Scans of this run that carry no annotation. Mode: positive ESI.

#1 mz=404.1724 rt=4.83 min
VS (> 50 %):
300.2895
S (15–50 %):
344.3144 147.1185 226.2069 345.3431 198.9698 238.1651 132.1068 328.0239 353.8667 323.2289 342.1828 284.8896 311.1918 341.1716 237.1109 360.2559 215.0669 348.9415 301.1521 316.0990 401.2560 162.9506 306.9020 240.2662 251.0927 318.9023 388.3335 343.1917 287.9325 104.1083 330.0659 180.9535 387.7733 98.0284 229.1154

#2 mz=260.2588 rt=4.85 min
VS (> 50 %):
235.9368 152.9679 110.0726 176.9097 52.8990 145.0225 162.9380
S (15–50 %):
138.0427 200.9242 181.0125 184.2055 218.9328 203.1041 198.9334 216.2353 227.8313 195.9236 216.9394 244.9348 260.2581 156.9690 221.9258 234.9447 233.1032 116.9180 242.2558 131.0005 143.9991 252.9526 180.9804 182.9147 204.0804 234.1642 98.9700 182.9846 236.9452

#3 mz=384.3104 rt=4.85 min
VS (> 50 %):
384.3109
S (15–50 %):
95.0833 295.1935 323.2291 318.8990 254.0705 300.0936 198.9755 364.9145 183.0089 247.8947 295.8124 144.0946 153.0589 341.2306 331.2235 342.2234 346.8975 237.1013 293.1433 341.2859 372.8025 249.9406 340.1441 151.0063 313.2003 317.1114 340.9442 164.9881 261.1027 231.0791 352.2972 327.2464 201.0796 219.1199 343.0482

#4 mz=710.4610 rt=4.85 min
VS (> 50 %):
437.1909
S (15–50 %):
438.1963
M (4–15 %):
439.1910 611.8734 339.1544 603.2255 520.9343 231.1426 238.9486 437.1119 581.2561 417.0139 438.2552 550.9530 296.2538 332.1689 538.8262 470.1014 693.7943 101.8780 234.9562 440.1570 507.0013 586.2153 358.9548 601.7609 498.8966 505.7974 297.2509 115.0373 427.7069 103.0396 491.8447 274.9371 184.0732 441.9865

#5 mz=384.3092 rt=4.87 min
VS (> 50 %):
384.3073
S (15–50 %):
295.1935 256.9349 317.2318 207.9457 268.9183 191.0984 349.2389 279.8962 324.2382 178.9711 122.1056 252.0076 258.0168
M (4–15 %):
318.9131 245.1278 254.0768 266.2572 251.1495 306.1779 256.2245 260.9066 343.2323 92.0532 161.9772 333.2246 133.1032 174.1323 321.1940 332.8689 364.9220 315.8835 334.9987 239.9612 251.1117 293.1671

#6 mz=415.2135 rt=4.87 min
VS (> 50 %):
119.0866 135.0800 302.8850
S (15–50 %):
319.8480 286.9513 335.9022 148.0730 80.9185 330.4059 279.0583 325.1162 313.9105 120.0920 218.8668 314.9333 266.9457 413.3452 135.0978 318.9274 193.0970 205.1472 252.8830 384.3695 65.0098 274.9338 293.6884 174.9811 175.0469 331.2122 350.0906 371.2334 133.0642 319.3182 232.8937 312.8788 334.8568

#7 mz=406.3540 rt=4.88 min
VS (> 50 %):
300.2886 146.1167
S (15–50 %):
406.3499 344.3152 96.0886 238.2511 211.0664 260.2838 275.0591 186.9284 336.8835 185.0757 251.9382 361.2003 162.1113 220.1634 317.1822 334.8604 212.2325 354.1663 256.2680 301.2922 323.1647 145.0656 209.0197 224.9166 242.0980 135.0492 295.0227 350.4033 363.2218 345.2177 372.2420 109.0981 204.0917 234.9166

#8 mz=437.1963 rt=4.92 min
VS (> 50 %):
303.1165 359.8704 422.2650 402.8706 137.0487 351.8674 295.9623 370.3863 104.1041 342.3700 368.7842 295.1827 417.8665 193.0773 328.3081 264.1514 286.1394 300.9136 368.8835 97.1010 258.3040 253.0723 257.0556
S (15–50 %):
166.9737 298.1735 165.8243 343.8400 290.6825 304.1239 403.0942 334.9290 372.3488 187.1103 330.9406 215.0957 232.9327

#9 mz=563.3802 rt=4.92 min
VS (> 50 %):
563.3747
M (4–15 %):
299.2013 402.4196 404.9413 161.1350 554.5573 486.2182 204.0885 416.9400 453.2843 95.0462 370.7960 443.8651 375.9035 257.1864 462.8707 499.2511 307.1630 412.9210 526.8333 333.3365 387.1502 424.8848 480.8649 100.0750 319.1861 477.1821 556.1040 485.5124 490.1425 196.0457 294.8889 499.4778 501.2262 392.2387 371.1408

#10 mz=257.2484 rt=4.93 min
VS (> 50 %):
236.9508 254.9539 143.0053 130.9980 141.0474 234.9591 198.9415 147.0242 180.9506
S (15–50 %):
253.9495 182.9870 194.9084 158.9259 235.9354 198.9167 196.9435 200.9255 201.9347 139.0069 218.9370 230.9850 216.9433 185.0131 212.9135 158.9435 215.0141 215.1512 248.9349 159.0011 224.9370 168.9198 195.8954 237.0886

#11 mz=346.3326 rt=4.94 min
VS (> 50 %):
284.2945
S (15–50 %):
346.3305 283.9267 285.2969
M (4–15 %):
278.9152 152.1202 286.2798 328.3147 271.0851 226.9432 105.0724 328.3515 172.9295 276.8992 193.0746 209.0482 235.8989 268.9477 235.0535 284.1144 177.0126 104.9969 314.8200 146.1165 302.2954 251.1114 311.9750 240.2655 257.1324 295.9591 102.0900 211.1037 211.0661 312.8855 237.1010 279.2341

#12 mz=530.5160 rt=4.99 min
VS (> 50 %):
437.1947 391.1963 437.2532 482.8261 253.1456 423.0714 463.3724 392.9528
S (15–50 %):
445.8040 173.0239 183.0707 492.8376 508.0139 161.1000 255.2162 507.4940 509.9973 524.3901 386.1575 438.1922 426.2684 508.8122 528.7853 295.2311 386.2474 470.0583 480.4636 253.1709 256.9286 453.9459 424.8569 256.2595 473.2547 215.1457 306.8917 361.1021

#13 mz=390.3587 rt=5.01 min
VS (> 50 %):
328.3222
S (15–50 %):
149.0252 284.2903 154.9421 289.1690 329.3232 194.1502 333.8311 340.8816 324.8759 77.0551 277.1079 291.8879 356.8850 285.3094 390.3611 346.8973 74.0741 374.8404 284.8847 323.2110 333.0974 234.8921 367.1822 269.1371 370.8693 270.2705 277.8965 279.9294 248.2234 370.2758 374.9675 119.0827 287.1525 328.9215 132.0954

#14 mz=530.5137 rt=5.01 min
VS (> 50 %):
437.1938
S (15–50 %):
424.4734 119.0806 451.5081 454.1364 138.0940 376.1470 506.8264 507.5297 283.1800 433.4972 289.1082 145.0511 458.8151 465.9145 299.1604 104.9991 351.3047 498.2657 515.0853 386.4662 431.0822 470.1960 259.0785 424.2584 193.1521 289.2062 413.2570 391.2000 395.4799 271.2884 438.2041 254.8921 375.2526 482.8434 331.2160

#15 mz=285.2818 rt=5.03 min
VS (> 50 %):
106.0865
S (15–50 %):
109.0274 237.1040 270.2846 128.9595 143.0910 102.0947 283.2239 195.0751 268.2565 157.9546 231.0304 60.0672 189.0716 213.2359 268.9215 185.0727 174.1872 244.2634 156.0779 116.9586 95.0870 175.0308 242.2431 264.9075 168.9715 183.0704 105.9447 170.9968 240.9169 246.9025 199.1267 159.0815 269.9139 269.2902 184.1296

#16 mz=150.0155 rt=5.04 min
VS (> 50 %):
134.9450 82.6071
S (15–50 %):
116.9309
M (4–15 %):
106.9687 147.2631

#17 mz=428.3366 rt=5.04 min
VS (> 50 %):
428.3339 331.2265
S (15–50 %):
213.9102 163.0494 245.8723 331.1940 337.2518 313.3394 245.0683 409.9196 154.9667 312.9065 353.0736 388.8820 265.1059 293.8891 119.0891 312.2032 355.8484 292.1561 228.0351 342.2045 346.8784 350.8800 268.9443 289.1789 303.0947 135.0814 192.0313 309.9756 118.0452 369.1090 301.0966 364.2151 372.8633 237.0061

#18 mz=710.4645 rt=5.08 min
VS (> 50 %):
437.1919
S (15–50 %):
438.1960
M (4–15 %):
439.1969 296.2540
W (≤ 4 %):
565.2129 225.9378 438.0103 569.7520 196.1212 175.0336 378.2175

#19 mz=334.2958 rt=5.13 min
VS (> 50 %):
242.2456
S (15–50 %):
286.2669 294.9200 132.0988 258.9120 219.9626 286.3012 316.2935 143.9990 145.0990 242.2092 184.0892 100.0731 296.1886 214.9181 310.9010 124.0052
M (4–15 %):
245.0716 162.1104 243.2628 269.0946 290.9202 332.3137 268.8728 123.1164 137.1351 259.8954 156.0929 258.8896 277.8931 316.2652 107.0861 292.9184 276.9030 317.9475 137.0605

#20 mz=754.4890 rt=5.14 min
VS (> 50 %):
340.2800
S (15–50 %):
437.1919
M (4–15 %):
438.2000 341.2837 438.2392 342.2857 542.7665 128.9822 503.7905 219.9862 437.2373 507.1174 285.2958 475.7586 167.0587 339.8541 184.0812 324.1055 378.2367 227.8642 385.1378 416.2463 471.8535 195.0669 440.1942 703.6409 340.3529
W (≤ 4 %):
715.3491 208.9477 251.1462 437.2315 582.7816 691.2604 431.7761 438.1684 437.8645

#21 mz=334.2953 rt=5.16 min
VS (> 50 %):
242.2471 286.2715
S (15–50 %):
132.1003 331.2157 314.8975 243.2471 230.9367 166.1045 135.1161 276.9223 158.9285 196.9212 263.1213 154.9642 173.0602 187.1267 226.9612 212.2553 254.2540 275.9798 286.3077 312.9206 131.0914 217.0547 267.1111 234.9436 133.0984 197.0720
M (4–15 %):
182.9601 271.9372 332.3243 147.1835 167.1101 219.1107 100.0810 219.1461

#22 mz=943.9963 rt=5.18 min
VS (> 50 %):
943.9905
S (15–50 %):
746.6768 875.1984 819.3492 600.7309 936.1599 588.0024 883.4023 715.3752 475.2595 679.3936 527.1577 574.8235 779.2924 877.6656 496.1763 688.0164 680.8408 805.7706 333.3585
M (4–15 %):
787.6829 324.2807 687.1662 685.2072 742.4652 324.1518 799.0211 894.4440 931.6194 851.3037
W (≤ 4 %):
256.2018

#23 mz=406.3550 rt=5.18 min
VS (> 50 %):
300.2894 344.3158
S (15–50 %):
406.3519 301.2924 132.1060 256.2644
M (4–15 %):
281.1417 202.9734 238.2539 224.2397 291.8944 299.9415 133.1047 240.2628 300.2068 199.2222 212.2496 146.1169 245.8661 270.2703 301.9048 339.2161 217.0957 313.2092 268.8922 314.3190 321.3468 200.1553 339.2491 359.2520 119.0826 328.8418 341.2339 323.9048 350.8832 176.1325

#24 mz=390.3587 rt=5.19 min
VS (> 50 %):
328.3192 390.3569 284.2908
S (15–50 %):
329.3225 146.1159 194.1352 302.1778 320.8906 184.9970 334.9109 102.0887 268.2989 318.3908 318.8665 355.1134
M (4–15 %):
296.8562 300.9053 219.0725 366.8999 266.2926 277.8432 298.1290 372.3681 130.0845 132.1007 286.8734 328.3562 330.3331 306.7275 354.8810 157.0136 197.1306 328.3839 238.0605 304.9223 345.0398

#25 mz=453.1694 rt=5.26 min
VS (> 50 %):
300.2911 450.3753 451.3807 119.0871
S (15–50 %):
220.1505 391.3651 300.9450 212.2364 403.8418 389.3428 307.1075 309.2094 142.9365 145.0990 283.1833 299.0365 351.1257 159.1142 254.1432 320.8588 330.9988 331.8280 427.8423 239.9517 406.3438 242.9248 388.3314 260.9611 261.9581 356.9000 302.2885 438.1559 220.9489 390.3428 415.3054 173.1363

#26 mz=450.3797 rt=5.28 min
VS (> 50 %):
300.2888 450.3762
S (15–50 %):
388.3388 345.8754 95.0812 212.0816 208.0172 252.2885 366.3593 372.2493 119.0849 277.1608 361.2530 381.8931 212.2439 284.8894
M (4–15 %):
167.0227 339.2682 413.1154 114.0028 282.2802 301.3002 110.9737 185.1350 284.2955 344.3205 165.1592 404.8575 409.1832 445.1613 109.1001 132.0999 225.0864 256.2607 297.1957 352.8757

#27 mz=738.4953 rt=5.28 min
VS (> 50 %):
437.1936
S (15–50 %):
438.1935
M (4–15 %):
528.7346 436.4630 437.3110 440.5112 436.7165 723.4363 456.2027 294.8823 436.2760 681.2460 210.1540 324.2876 424.4344 388.2745 456.8487 564.8817 624.9750 704.2424 535.4835 440.1773 299.7247 305.2351 371.8848 468.3001 372.1879 557.4937 525.1003 535.1660 634.0123 668.6380 156.9813 627.2120 433.4514 472.3115

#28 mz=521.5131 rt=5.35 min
VS (> 50 %):
498.4866
S (15–50 %):
451.4821 437.1935 480.5120 230.9216 286.2136 372.7252 507.4873 443.0152 507.9954 106.0860 368.8684 395.4853 451.9981 446.0303 404.9615 456.8316 370.8767 376.8723 513.6956 360.3041 489.8963 501.1776 368.4560 424.4738 427.9984 442.4860 490.7904 403.7816 438.2223 481.1095 507.4528 312.7307 409.8351 410.3386 498.5539

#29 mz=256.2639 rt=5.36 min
VS (> 50 %):
256.2626
S (15–50 %):
213.9251 170.9372 105.0725
M (4–15 %):
107.0882 206.1113 102.0949 234.9404 186.0972 170.9606 98.9858 191.1754 175.1100 135.0724 241.2847 253.9484 201.0035 142.9984 184.9729 198.1067 238.9486 154.0472 175.0048 136.1122 236.9451 161.0268 171.0204 251.0640 133.0986 136.9372 216.9380 235.9481 98.9720 167.0331 131.0016 252.9529

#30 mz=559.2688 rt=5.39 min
VS (> 50 %):
142.9375 559.2623
S (15–50 %):
198.9950 245.1869 135.1116 299.8970 450.6885 499.1940 241.1827 361.8507 383.1770 452.3918 249.1926 312.1087 377.9738 431.1978 160.9560 274.8780 358.1373 499.1628 541.2808 537.1373 259.1810 347.1937 437.1823 502.8223 290.0965 443.2877 461.3193 476.8135 509.8983 184.0709 195.9569 206.1254 420.2979 307.2540

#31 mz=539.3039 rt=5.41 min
VS (> 50 %):
184.0746 395.4844 421.3065 439.3150 423.3213 441.3394 442.3370
S (15–50 %):
425.4717 339.9933 424.4835 437.1906 477.3536 301.1209 393.6742 179.9541 300.1277 479.1702 399.2344 468.8641 392.8302 405.3179 451.5079 449.8527 345.0215 386.4719 466.3180 252.0895 275.1974 411.4434 412.8849 288.2733 443.3964 142.9412 452.3620 259.1232 275.0390

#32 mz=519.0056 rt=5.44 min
VS (> 50 %):
184.0736 451.9942
S (15–50 %):
511.8403 186.9908 185.1053 480.2246 498.4861 366.0892 219.1315 447.2454 507.4874 200.2005 395.4799 453.4881 480.4687 470.8561 479.2531 423.3289 442.4835 164.0085 219.1021 424.4796 442.8020 379.2005 422.9156 451.4929 464.2074 517.3095 395.9745 103.0355 386.4739 420.8526 453.8143 516.3054 517.1813 439.2567

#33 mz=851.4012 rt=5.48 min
VS (> 50 %):
437.1949
S (15–50 %):
438.1923 633.2316
M (4–15 %):
724.8925 291.0153 396.9804 439.1984 500.7950 754.0052 345.1472 407.1621 591.0260 658.2029 739.1204 807.9944 440.1942 623.6384 437.3237 719.6807 432.9921 597.0468 794.6201 186.0700 502.9070 762.6647 423.2430 302.3026 441.9235 466.2709 756.1204 441.1229 439.0641 616.8770 440.9499 744.4128
W (≤ 4 %):
448.4913

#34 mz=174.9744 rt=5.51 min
VS (> 50 %):
158.9562 130.9982 162.9074 136.9372 138.9624 97.9930 126.9976 133.0619 156.9670 120.9543 122.9498
S (15–50 %):
136.9698 117.0685 159.0867 106.9647 159.1946

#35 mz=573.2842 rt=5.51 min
VS (> 50 %):
573.2866 142.9370 184.0704 230.1970 427.1804
S (15–50 %):
554.3052 200.9724 142.9580 301.1073 342.9522 402.1610 373.1327 571.2295 507.2968 242.0329 275.8678 324.2811 368.3075 431.1937 437.2000 530.2910 570.2554 242.1969 325.8661 440.8163 552.3215 322.0179 511.7910 119.0828 418.1803 498.9853 545.3183 387.2291 555.1766 321.9429 525.1326

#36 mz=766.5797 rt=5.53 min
VS (> 50 %):
184.0728
S (15–50 %):
437.1942 438.2017 766.5767 341.1129 563.5449 689.2435 264.0871 498.9274 674.3438 143.8153 548.8305 526.2406 323.2539 505.4035 671.4700 186.9772 420.0981 708.1487 121.0135 500.3990
M (4–15 %):
232.0414 213.1838 405.2500 645.6746 744.2174 353.3206 555.9453 347.3456 586.2824 658.7593 318.0292 367.1517 596.1821 639.2015 736.2681

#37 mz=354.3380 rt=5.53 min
VS (> 50 %):
354.3354
S (15–50 %):
173.0970 290.9067 196.9689 233.1220 153.9139 157.1060 140.0502 193.0830 221.1530 173.0578 279.8994 335.1624 113.0006 218.8872 217.0930 131.0004 243.1419 116.0699 158.1248 191.0378 230.0733 233.2215 234.0728 106.0267 205.0417 306.2508 105.0684 197.1168 249.7298 164.9855 95.0619 109.1043 273.0044 189.0636 218.9343

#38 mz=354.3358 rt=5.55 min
VS (> 50 %):
354.3371 336.3287
S (15–50 %):
131.0869 90.9099 212.8906 88.0782 248.9353 146.1070 104.1063 218.9491 243.1450 157.9673 101.8518 277.0550 287.8953 133.0182 133.1008 285.8942 167.0151 210.8843 308.1961 245.0001 284.2593 306.1290 110.9716 293.2079 308.9053 287.1938 98.0973 240.0905 240.9109 310.2982 329.9612 109.1002 238.2480 272.8829

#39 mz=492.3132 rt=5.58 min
VS (> 50 %):
184.0720
S (15–50 %):
146.9818 285.2418 217.1166 429.8362 336.1064 251.1622 331.1982 324.8904 255.2036 451.1788
M (4–15 %):
286.2981 327.1781 414.3741 449.2408 105.0725 475.2907 159.1203 199.0485 298.2737 119.1024 309.2427 313.3365 121.0990 288.9368 332.3274 130.0824 336.2961 421.2162 432.2163 191.0379 304.7770 330.2975 368.1054 124.9995 295.1833

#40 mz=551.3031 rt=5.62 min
VS (> 50 %):
453.3328
S (15–50 %):
435.3232 454.3383
M (4–15 %):
436.3177 271.2031 549.1986 471.3395 115.9617 319.9368 265.1742 343.2506 437.3224 455.3380 374.0630 228.2457 507.4893 189.1539 413.2651 451.4954 160.1169 177.1583 331.2604 163.1131 221.1471 373.9514 243.1698 311.2028 333.0647 343.0295 454.2297 186.9038 123.1231 147.1142 159.9684 292.0646 299.0916

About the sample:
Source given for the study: Bryozoan and Tunicates
Acquired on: maXis
Preparation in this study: Invertebrate extracts analysed by UPLC-MS/MS on a maXis instrument.
Study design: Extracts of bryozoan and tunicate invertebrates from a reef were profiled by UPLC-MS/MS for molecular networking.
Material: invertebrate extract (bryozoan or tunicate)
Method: UPLC-MS/MS, maXis
Study: Moorea Reef Invertebrate Interactions UPLC MS/MS
Tags: SILAC, Yeast
